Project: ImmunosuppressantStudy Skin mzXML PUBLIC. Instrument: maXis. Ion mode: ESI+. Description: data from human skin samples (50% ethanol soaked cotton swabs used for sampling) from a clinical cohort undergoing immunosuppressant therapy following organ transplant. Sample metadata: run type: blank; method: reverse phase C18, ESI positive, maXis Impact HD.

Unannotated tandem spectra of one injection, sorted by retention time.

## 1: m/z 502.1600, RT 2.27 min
169.0486|20, 171.0278|20, 171.1033|14, 192.0413|17, 207.0604|19, 208.0676|14, 221.0854|14, 241.1410|47, 253.0665|15, 261.0162|20, 284.1543|14, 285.1642|14, 317.0866|41, 341.0867|15, 365.0578|14, 366.9513|15, 431.0961|14, 502.1624|100

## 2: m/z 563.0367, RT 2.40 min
156.0143|11, 180.0132|9, 253.9989|9, 254.1004|9, 271.0307|16, 278.0710|11, 293.0132|100, 293.1372|14, 294.0121|22, 295.0787|10, 297.1637|18, 303.0865|21, 309.1335|9, 311.0198|12, 315.0072|9, 361.2366|9, 363.0170|9, 425.6599|11

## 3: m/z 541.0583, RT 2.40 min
92.0522|7, 108.0459|23, 109.0485|6, 116.0306|6, 156.0125|100, 156.0721|5, 157.0150|12, 158.0087|7, 181.0500|6, 267.1563|5, 269.1357|6, 271.0318|92, 272.0341|12, 273.0331|10, 281.1357|5, 283.1131|5, 283.1504|17, 285.1266|4

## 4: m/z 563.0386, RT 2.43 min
156.0114|15, 159.0090|9, 187.1387|8, 187.9542|7, 282.1418|8, 283.1532|10, 293.0139|100, 293.1018|8, 293.1331|14, 293.2392|7, 294.0144|15, 295.0126|16, 295.1169|19, 295.1490|25, 296.1210|7, 307.1194|12, 363.0150|8, 364.0101|8

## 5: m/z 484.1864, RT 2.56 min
128.0238|17, 133.0266|17, 137.0601|27, 151.0430|15, 189.0150|16, 196.0749|15, 210.0604|16, 219.1001|15, 265.0930|16, 266.0893|17, 267.1635|24, 271.0951|22, 273.1154|16, 282.1494|17, 297.1074|23, 400.0574|16, 406.1788|16, 484.1878|100

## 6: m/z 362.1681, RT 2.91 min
99.0470|11, 125.0619|18, 129.0686|16, 137.0581|18, 140.0479|12, 142.0220|11, 151.0760|13, 167.0707|22, 181.0503|100, 182.0544|12, 189.0868|15, 223.0725|14, 225.0908|12, 227.0689|13, 240.0809|11, 268.1059|14, 283.0970|12, 299.0793|12

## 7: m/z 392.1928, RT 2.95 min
117.0679|6, 149.0257|10, 165.0954|6, 167.0724|6, 173.0716|5, 177.0896|10, 181.1290|6, 187.1114|6, 189.0669|8, 189.0962|12, 193.0867|7, 220.0975|5, 228.9837|5, 259.1727|7, 260.1502|100, 261.1549|19, 310.2605|6, 323.9262|6

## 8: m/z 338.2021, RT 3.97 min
107.0879|37, 123.0816|30, 125.0624|33, 133.0933|33, 135.0830|32, 136.0851|41, 141.0877|35, 147.0820|35, 152.0801|34, 159.0442|31, 159.0769|32, 167.0707|100, 172.0712|43, 240.1705|35, 291.1253|35, 291.1593|47, 320.1939|76, 338.2024|56

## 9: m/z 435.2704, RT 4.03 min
102.0904|9, 122.1047|9, 125.0979|13, 127.0769|9, 181.0481|14, 183.0799|9, 233.1150|10, 235.0959|11, 263.0831|17, 291.1964|9, 303.2325|9, 377.2291|9, 391.2161|9, 417.2262|9, 417.2614|12, 419.2712|10, 433.2425|21, 435.2695|100

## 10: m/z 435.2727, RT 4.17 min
99.0489|7, 141.0923|6, 147.1186|7, 151.0822|6, 175.0724|6, 207.0931|6, 209.0599|7, 227.1286|7, 231.1222|8, 245.1338|8, 291.1950|10, 298.1564|6, 347.2226|7, 363.2147|6, 417.2665|7, 418.2726|10, 433.2634|17, 435.2726|100

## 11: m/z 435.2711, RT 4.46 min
97.1025|13, 99.0827|10, 137.0671|9, 140.1431|9, 179.1139|11, 182.0845|10, 202.0849|9, 206.0762|10, 225.1099|11, 227.1298|14, 245.1484|9, 251.1147|10, 265.1540|10, 345.2031|16, 417.2401|9, 419.2416|9, 433.2561|31, 435.2715|100

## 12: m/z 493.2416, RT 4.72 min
100.0783|4, 107.0508|4, 109.0837|4, 125.0957|9, 129.0578|4, 161.1000|7, 189.1149|6, 201.1263|6, 249.1111|14, 267.1205|4, 283.1559|4, 307.1558|4, 323.1576|4, 377.2306|5, 418.2228|4, 422.2235|5, 491.2996|6, 493.2400|100

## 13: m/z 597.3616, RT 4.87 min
95.0879|9, 123.0849|9, 123.1191|9, 148.1325|10, 161.1355|10, 177.0927|11, 183.1017|10, 227.1262|13, 261.2223|11, 265.1378|13, 310.1765|10, 311.1512|9, 327.2073|9, 353.2260|18, 369.2325|11, 379.2076|10, 595.3339|21, 597.3595|100

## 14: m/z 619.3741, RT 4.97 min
189.1146|9, 227.1283|22, 287.9469|12, 289.9471|12, 311.9490|10, 331.9562|15, 351.9606|13, 393.9716|13, 395.9702|14, 413.9792|17, 415.9738|19, 455.9886|16, 475.9912|24, 477.9894|44, 478.9862|9, 540.0060|100, 558.0189|36, 617.3661|12

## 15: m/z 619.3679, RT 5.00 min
125.0991|12, 125.9940|8, 175.0899|8, 227.1293|12, 287.9434|15, 351.9598|12, 353.9540|9, 393.9726|30, 395.9721|10, 413.9775|24, 415.9733|17, 455.9869|20, 457.9821|8, 475.9931|21, 477.9896|30, 540.0062|100, 558.0155|34, 617.3653|9

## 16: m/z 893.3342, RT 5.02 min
122.0321|7, 137.0644|19, 138.0673|8, 145.0303|11, 161.0619|7, 163.0778|9, 168.9636|9, 175.0804|8, 177.0555|100, 178.0579|11, 179.1112|7, 254.1511|8, 297.1245|7, 305.1743|7, 311.0948|12, 355.1240|10, 381.1698|10, 891.4734|7

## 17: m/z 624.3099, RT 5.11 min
475.9964|4, 477.9904|7, 540.0038|15, 558.0206|5, 622.0292|100, 624.3115|4

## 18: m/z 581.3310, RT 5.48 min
189.1106|11, 195.0982|13, 219.1382|14, 227.1304|15, 231.1735|11, 323.1813|11, 337.2029|12, 352.1832|11, 367.1861|9, 377.2265|14, 393.2272|23, 409.2235|13, 419.2414|13, 421.2230|11, 427.2341|12, 563.3384|12, 579.3386|29, 581.3287|100

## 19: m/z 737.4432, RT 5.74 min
127.0634|9, 139.0794|9, 161.0949|12, 203.1099|9, 205.0482|10, 227.1313|14, 267.1290|12, 277.1815|10, 307.1866|9, 351.2104|10, 409.2255|13, 425.2173|11, 511.3244|9, 549.3312|9, 577.3328|15, 735.3923|14, 735.4532|27, 737.4415|100

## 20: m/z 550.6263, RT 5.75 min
91.0574|9, 119.0878|9, 125.1024|14, 137.0880|9, 181.1557|11, 187.2067|10, 189.1260|13, 194.1321|10, 277.1119|9, 298.3476|22, 339.2758|9, 343.0792|9, 351.1786|9, 363.1963|10, 431.2710|12, 547.3542|11, 548.3546|14, 550.6257|100

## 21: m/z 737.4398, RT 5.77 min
131.0882|10, 137.0461|11, 183.1393|11, 189.1121|19, 190.1171|14, 209.0830|10, 213.1134|10, 367.0656|11, 372.2378|10, 397.2143|10, 409.2249|10, 419.2538|11, 467.2892|10, 635.3434|11, 734.4130|12, 734.4541|14, 735.4197|34, 737.4362|100

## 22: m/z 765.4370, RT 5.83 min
135.0833|21, 167.1102|12, 173.1203|14, 227.1314|19, 283.1281|14, 345.2296|11, 437.2149|14, 451.3111|12, 453.2508|11, 557.3239|11, 561.2657|12, 577.3336|23, 579.3480|11, 592.3510|12, 687.3924|11, 762.4340|14, 763.4147|20, 765.4365|100

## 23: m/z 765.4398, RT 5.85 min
114.1049|10, 141.0924|13, 189.1134|10, 227.1283|20, 228.1309|15, 351.2139|14, 369.2285|10, 387.2339|13, 407.2327|9, 437.2111|9, 438.2177|10, 488.1855|9, 519.3334|9, 577.3397|16, 578.3372|11, 762.4499|12, 763.4192|21, 765.4374|100

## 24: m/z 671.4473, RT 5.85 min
123.0793|13, 133.1001|9, 151.1132|12, 189.1104|16, 199.1149|11, 221.1595|9, 227.1102|10, 232.1497|9, 237.1678|11, 267.1324|11, 308.2644|11, 369.2350|12, 419.2866|12, 449.2983|12, 467.3153|10, 668.4106|11, 669.4242|21, 671.4497|100

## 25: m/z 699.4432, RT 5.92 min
137.1370|3, 163.1132|4, 175.1515|4, 204.1111|3, 209.1175|3, 227.1347|7, 359.1764|3, 395.2460|4, 395.2744|3, 451.2220|3, 452.3183|4, 511.3391|4, 542.3021|3, 696.4256|8, 697.3662|4, 697.3820|6, 697.4346|11, 699.4421|100

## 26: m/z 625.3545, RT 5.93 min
189.1137|5, 239.1320|5, 393.9679|6, 409.2190|5, 413.9768|5, 415.9725|6, 437.2088|5, 455.9838|9, 465.2497|5, 475.9915|7, 477.9898|8, 540.0090|22, 541.0093|8, 558.0167|5, 622.0292|100, 623.0322|33, 623.3718|7, 625.3556|19

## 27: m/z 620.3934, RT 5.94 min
125.0976|11, 189.1172|11, 227.1256|10, 245.1398|9, 274.9349|11, 291.9389|9, 329.9612|9, 331.9540|9, 351.9635|14, 393.9709|24, 413.9803|19, 415.9758|26, 455.9876|20, 457.9840|10, 475.9916|24, 477.9895|40, 540.0060|100, 558.0170|39

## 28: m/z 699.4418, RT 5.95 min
115.1496|5, 146.1120|5, 167.1082|5, 184.0768|7, 191.1344|4, 201.1658|6, 227.1319|8, 262.1853|5, 275.1926|5, 293.2015|5, 365.1795|5, 373.2418|4, 399.2928|5, 681.4284|6, 696.4049|7, 697.3143|5, 697.4148|9, 699.4434|100

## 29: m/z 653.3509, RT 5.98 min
144.9576|7, 153.0969|12, 167.1073|8, 185.0956|9, 189.1104|12, 211.0891|9, 227.1277|19, 233.1884|10, 239.1269|24, 353.1694|10, 383.2456|9, 409.1846|11, 437.2166|12, 465.2460|28, 466.2474|23, 609.3209|10, 651.3855|12, 653.3483|100

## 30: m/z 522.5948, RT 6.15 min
93.0714|9, 133.1001|5, 133.1254|5, 147.1122|5, 171.1111|5, 177.1629|5, 184.0726|8, 189.0903|5, 201.1263|5, 210.1527|5, 219.1384|5, 257.1209|6, 270.1712|6, 270.3168|14, 295.2305|5, 439.3259|5, 519.3385|5, 522.5950|100

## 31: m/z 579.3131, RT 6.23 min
125.0948|11, 140.1006|9, 185.1379|13, 189.1217|10, 211.0956|14, 215.1737|8, 232.1769|8, 239.1315|9, 279.1046|9, 301.1369|8, 344.1494|8, 376.0673|9, 381.2327|8, 391.2047|21, 523.2682|8, 576.3770|10, 577.3340|14, 579.3133|100

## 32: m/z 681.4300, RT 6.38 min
125.0994|20, 139.1077|11, 173.1386|13, 175.0568|10, 184.0749|22, 217.1453|12, 223.1282|11, 227.1263|15, 320.2135|10, 363.2036|11, 367.1690|10, 399.2396|10, 453.3336|13, 473.3642|10, 491.4029|10, 494.3385|11, 679.4156|28, 681.4333|100

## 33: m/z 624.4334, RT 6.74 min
393.9707|5, 475.9962|5, 477.9902|8, 540.0048|12, 558.0166|6, 622.0286|100

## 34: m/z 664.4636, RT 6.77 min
125.1001|27, 145.1158|20, 165.0902|22, 173.1175|20, 184.0763|40, 227.1323|29, 307.1463|20, 309.2825|72, 311.2398|21, 311.2942|26, 370.2468|20, 427.2632|23, 437.2537|21, 508.2309|20, 518.3235|22, 661.3934|23, 661.4320|34, 664.4688|100

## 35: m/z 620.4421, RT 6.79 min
123.9956|13, 135.1156|18, 153.1255|14, 168.0109|14, 261.1577|13, 274.9320|13, 351.9608|19, 393.9695|42, 415.9758|14, 455.9825|36, 457.9811|22, 475.9938|33, 476.0298|14, 477.9920|75, 478.9911|16, 540.0068|100, 558.0176|59, 620.4390|37

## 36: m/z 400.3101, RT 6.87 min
81.0689|34, 101.0628|36, 104.0697|33, 121.1011|33, 135.0797|28, 154.1325|38, 163.1436|35, 177.0240|35, 187.1576|31, 205.2050|32, 278.0442|32, 311.2942|80, 400.3100|100

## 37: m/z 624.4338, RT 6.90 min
289.9415|5, 331.9549|5, 393.9695|7, 415.9702|4, 455.9925|7, 477.9893|5, 540.0063|17, 541.0079|4, 558.0163|7, 622.0280|100

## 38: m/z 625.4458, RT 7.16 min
121.1033|6, 189.1287|5, 221.1031|4, 225.1605|6, 229.1595|5, 289.9460|4, 353.9604|4, 393.9692|9, 410.3526|4, 413.9762|6, 475.9953|9, 477.9906|19, 540.0052|20, 541.0072|8, 558.0140|14, 622.0284|100, 623.0333|48, 623.4333|4

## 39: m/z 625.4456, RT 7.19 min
203.1421|5, 247.9304|5, 287.9469|8, 291.9412|6, 292.9219|6, 297.1841|8, 323.2531|12, 393.9716|7, 394.9698|6, 415.9773|6, 455.9873|7, 477.9917|11, 478.9912|7, 540.0062|14, 541.0043|8, 558.0174|6, 622.0262|100, 623.0309|40

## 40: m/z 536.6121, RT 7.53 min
117.0743|4, 147.0823|4, 168.0381|5, 181.1296|4, 191.1784|4, 193.0830|4, 203.1477|4, 211.0803|4, 213.0087|4, 213.1337|4, 235.1294|4, 263.1605|15, 282.2840|6, 283.2620|7, 298.3434|11, 307.1114|4, 395.2480|4, 536.6093|100

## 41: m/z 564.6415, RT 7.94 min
96.0515|8, 265.1408|9, 281.2953|13, 282.2405|10, 282.2784|87, 283.2840|10, 298.3463|28, 299.3039|15, 309.3258|26, 310.3108|100, 311.3176|18, 312.3188|12, 327.3409|24, 333.2023|11, 561.4092|10, 562.3416|8, 562.6232|26, 564.6443|76

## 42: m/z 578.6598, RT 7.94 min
161.0975|9, 169.0464|8, 171.9640|11, 197.0771|9, 213.9835|7, 283.2639|6, 298.3427|6, 307.2232|7, 311.1661|8, 331.1562|9, 406.0060|8, 475.2957|8, 521.2967|6, 521.3339|8, 576.6411|9, 578.6581|100

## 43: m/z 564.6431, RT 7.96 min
104.9942|6, 123.1037|6, 181.1425|6, 184.8857|6, 245.0937|6, 258.1031|6, 263.1732|6, 281.2957|11, 282.2805|100, 283.2846|11, 298.3482|25, 299.3072|28, 309.3264|13, 310.3126|50, 311.3158|15, 327.3387|8, 562.6212|24, 564.6421|43

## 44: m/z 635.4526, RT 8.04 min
87.0450|21, 126.1358|8, 157.1040|9, 165.1414|9, 205.0996|10, 218.1166|9, 223.0984|10, 226.9570|8, 244.9871|9, 263.1665|9, 283.2627|70, 311.2934|100, 312.2953|11, 321.1976|9, 352.2020|8, 632.4683|9, 633.4297|22, 635.4491|25

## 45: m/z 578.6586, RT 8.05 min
90.9757|7, 107.0487|7, 114.8954|7, 139.0372|7, 141.0947|6, 151.0748|8, 159.1245|7, 167.1693|6, 211.1035|6, 265.0982|7, 271.8529|7, 327.2900|6, 337.2395|7, 431.1828|7, 575.3937|7, 576.3764|8, 576.6240|8, 578.6588|100

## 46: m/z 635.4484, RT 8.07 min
81.0724|9, 87.0443|15, 95.0490|9, 111.0819|8, 137.1509|10, 147.0533|10, 184.8816|9, 193.1245|8, 225.1067|8, 263.2181|9, 266.1534|10, 283.2626|100, 284.2691|11, 291.1443|8, 311.2941|77, 547.9185|9, 633.1474|49, 633.4286|19

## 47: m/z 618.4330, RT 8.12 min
83.0913|22, 165.0928|26, 177.1110|34, 187.9459|29, 248.9868|38, 269.9347|27, 310.9272|24, 347.2203|22, 361.1908|26, 371.9713|30, 393.9715|40, 455.9467|26, 455.9859|43, 457.2488|21, 475.9920|38, 477.9867|56, 540.0070|100, 558.0120|38

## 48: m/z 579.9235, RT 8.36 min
165.1722|46, 173.1507|38, 184.8790|54, 193.1496|60, 218.9233|46, 239.1593|51, 257.0260|56, 261.1758|37, 267.1292|47, 293.0993|49, 347.2862|29, 370.2624|54, 517.3858|63, 522.3805|46, 562.3912|34, 577.4203|100, 577.6487|60

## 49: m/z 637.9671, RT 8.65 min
115.1098|5, 117.0932|9, 173.1524|8, 283.2639|74, 284.2678|18, 311.2951|100, 312.2983|26

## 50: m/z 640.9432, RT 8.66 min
157.1282|7, 173.1582|11, 174.1597|7, 177.1182|7, 231.1044|5, 263.0077|5, 283.2147|7, 283.2631|80, 284.2664|26, 311.2950|100, 312.2974|30, 313.3047|6, 371.2421|5, 429.2785|5, 451.2410|7, 638.5211|5, 638.6011|15, 640.9457|43

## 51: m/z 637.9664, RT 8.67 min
117.0905|6, 157.1213|4, 173.1543|12, 174.1595|5, 233.1721|5, 283.2111|4, 283.2631|100, 284.2666|20, 311.2946|92, 312.2980|22, 448.3000|5

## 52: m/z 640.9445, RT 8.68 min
95.0880|5, 173.1514|6, 175.1604|9, 183.0694|5, 213.0584|5, 283.2645|98, 284.2682|26, 311.2947|100, 312.2952|27, 313.2637|5, 329.1592|5, 355.2137|5, 417.3319|5, 427.3201|5, 429.2885|5, 562.4037|5, 638.6060|19, 640.9443|52

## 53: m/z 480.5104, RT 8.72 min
121.1033|9, 158.1544|8, 219.0739|6, 228.2319|9, 256.2639|18, 284.3027|6, 287.2037|9, 350.2092|8, 356.9080|7, 391.2454|6, 407.4359|9, 480.5141|100

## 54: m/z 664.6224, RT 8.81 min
173.1524|5, 309.2784|100, 310.2821|22, 311.2949|100, 312.2991|25, 664.6221|26

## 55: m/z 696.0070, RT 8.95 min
115.1198|29, 117.0912|22, 173.1551|37, 174.1614|18, 203.0260|17, 227.0293|18, 231.1959|18, 233.1741|32, 235.2062|17, 309.2808|69, 310.2731|22, 311.2944|100, 312.2953|20, 429.2822|18, 622.4248|18, 679.4553|20, 686.4481|19, 694.3125|18

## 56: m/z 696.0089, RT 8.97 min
115.1124|20, 117.0930|33, 173.1559|91, 174.1554|24, 175.1346|15, 231.1970|28, 233.1769|27, 309.2816|62, 310.2480|17, 310.2808|18, 311.2953|100, 312.2978|18, 321.1303|16, 371.2433|16, 427.3046|19, 429.2770|23, 660.5624|16, 693.7516|16

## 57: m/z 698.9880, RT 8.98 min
115.1133|11, 173.1561|18, 174.1386|6, 174.1597|7, 185.1345|6, 231.1961|5, 233.1600|6, 285.9535|6, 299.0723|5, 311.2208|6, 311.2946|11, 312.2950|8, 313.1510|5, 317.8804|8, 371.2422|7, 603.3978|7, 619.4329|7, 698.9869|100

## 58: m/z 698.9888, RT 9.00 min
113.0607|7, 137.1371|9, 173.1524|17, 193.0888|8, 231.1988|12, 255.1509|10, 311.2191|14, 311.2940|18, 313.2038|9, 319.1917|9, 371.2419|11, 429.2868|15, 487.3282|11, 503.3510|12, 641.5331|8, 677.4927|8, 695.0157|9, 698.9886|100

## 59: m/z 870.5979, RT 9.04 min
87.0453|100, 117.0942|55, 145.0967|45, 175.1338|81, 200.1206|40, 203.1312|58, 233.1784|33, 336.8813|26, 415.2309|26, 417.2446|27, 475.2909|27, 476.2845|27, 574.3530|32, 591.3835|27, 689.4413|43, 701.4351|28, 707.4210|29, 870.5990|54

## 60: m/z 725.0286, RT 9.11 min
115.1138|42, 117.0910|52, 157.1211|47, 159.1440|37, 173.1544|100, 181.0833|28, 203.1278|42, 269.0625|28, 295.1516|33, 311.3135|31, 350.9472|30, 367.2143|31, 372.2469|29, 406.0109|31, 423.1976|37, 487.3234|54, 525.3633|33, 652.0970|30

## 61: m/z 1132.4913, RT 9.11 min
89.0609|44, 115.0743|24, 119.0533|70, 133.0878|100, 147.0462|39, 159.1025|21, 163.0779|57, 164.0849|22, 165.0617|21, 177.1141|42, 189.0933|50, 207.1056|77, 221.1390|19, 225.0424|25, 239.0960|38, 251.1298|48, 295.1582|35, 355.0727|27

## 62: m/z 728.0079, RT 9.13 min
116.1282|6, 117.0925|18, 158.9562|7, 159.1395|10, 168.0433|8, 173.1549|10, 175.1349|8, 183.0611|6, 215.1708|7, 227.7858|6, 231.1983|11, 295.9030|6, 311.2258|7, 371.2378|19, 429.2795|10, 445.3025|6, 545.3817|6, 728.0045|100

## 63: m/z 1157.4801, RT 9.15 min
89.0613|43, 115.0776|18, 119.0538|74, 133.0877|100, 145.0675|32, 147.0479|68, 159.1036|16, 163.0801|70, 165.0600|18, 167.0544|19, 177.1132|43, 189.0963|31, 207.1057|60, 225.0450|20, 239.1004|26, 251.1301|36, 281.0541|23, 1157.4813|26

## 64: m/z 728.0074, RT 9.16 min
115.1123|16, 147.0542|9, 159.1373|8, 167.2156|8, 173.1526|13, 195.1417|8, 232.1994|14, 233.1701|8, 289.2361|13, 371.2450|9, 406.9696|9, 429.2816|10, 446.3234|11, 475.3237|11, 599.5615|8, 668.1167|9, 710.2544|8, 728.0070|100

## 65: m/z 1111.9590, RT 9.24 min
89.0619|26, 119.0520|42, 133.0870|100, 145.0685|19, 147.0490|86, 149.0457|18, 159.1030|47, 163.0812|35, 167.0539|18, 177.1120|25, 189.0948|23, 191.0724|20, 207.1057|86, 239.0935|35, 251.1293|36, 252.1381|19, 355.0685|18, 425.2550|20

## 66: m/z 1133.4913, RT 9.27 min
89.0616|56, 119.0533|61, 133.0866|93, 145.0702|27, 147.0473|73, 159.1003|43, 163.0796|100, 177.1129|36, 189.0934|26, 191.0749|21, 207.1058|74, 208.1077|27, 239.0935|39, 251.1327|60, 252.1337|25, 295.1551|30, 299.0607|24, 355.0700|20

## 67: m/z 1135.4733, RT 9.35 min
89.0611|62, 119.0533|56, 133.0874|95, 145.0674|31, 147.0467|100, 159.1009|26, 163.0784|61, 167.0569|25, 177.1124|51, 178.1141|23, 189.0961|35, 207.1047|85, 225.0477|43, 239.0955|30, 251.1316|73, 293.1741|20, 299.0655|20, 355.0736|25

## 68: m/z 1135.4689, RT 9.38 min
89.0617|59, 119.0533|42, 133.0872|100, 145.0704|33, 147.0470|59, 163.0792|81, 165.0590|25, 167.0564|30, 177.1138|53, 189.0957|33, 207.1059|58, 208.1059|41, 225.0447|23, 233.1209|30, 239.0963|33, 251.1307|95, 295.1587|24, 299.0609|30

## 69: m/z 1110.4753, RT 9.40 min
89.0618|39, 115.0766|19, 119.0529|55, 133.0867|79, 147.0475|63, 149.0480|16, 163.0790|82, 165.0619|17, 167.0601|19, 177.1123|40, 189.0937|50, 207.1047|100, 233.1206|20, 239.0927|19, 251.1330|31, 299.0624|33, 355.0735|17, 469.2773|26

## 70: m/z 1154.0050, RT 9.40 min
89.0609|39, 119.0521|36, 133.0867|66, 145.0693|21, 147.0479|51, 163.0793|83, 167.0576|17, 177.1144|51, 189.0956|30, 207.1059|100, 233.1188|17, 239.0911|19, 239.1454|17, 251.1324|63, 277.1783|13, 295.1020|21, 299.0594|15, 557.3306|19

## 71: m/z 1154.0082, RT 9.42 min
89.0621|39, 115.0770|24, 119.0537|54, 131.0749|15, 133.0872|100, 145.0689|16, 147.0482|39, 149.0447|15, 159.1014|33, 163.0794|49, 177.1131|44, 189.0968|36, 191.0754|18, 207.1063|52, 221.1399|15, 239.0945|26, 251.1302|66, 252.1320|26

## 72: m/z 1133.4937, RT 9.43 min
89.0596|29, 115.0767|23, 119.0534|91, 133.0872|100, 147.0484|77, 148.0512|20, 159.1038|21, 163.0804|43, 167.0582|17, 177.1125|33, 189.0946|25, 207.1053|85, 208.1061|18, 251.1319|60, 252.1334|17, 295.1565|28, 299.0616|25, 355.0687|22

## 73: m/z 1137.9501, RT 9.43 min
89.0605|34, 117.0400|18, 119.0529|37, 133.0878|62, 145.0679|24, 147.0492|61, 159.1071|19, 163.0786|34, 164.0846|18, 177.1137|24, 189.0982|26, 207.1079|53, 208.1066|17, 239.0963|26, 251.1321|36, 295.1582|19, 1135.9677|34, 1137.9498|100

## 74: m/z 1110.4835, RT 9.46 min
87.0477|20, 89.0613|34, 119.0539|62, 121.0325|14, 133.0871|57, 147.0497|63, 159.1016|38, 163.0803|41, 165.0590|20, 177.1127|32, 189.0974|29, 207.1055|100, 221.0849|16, 233.1198|19, 239.0955|15, 251.1323|45, 295.1579|17, 299.0636|15
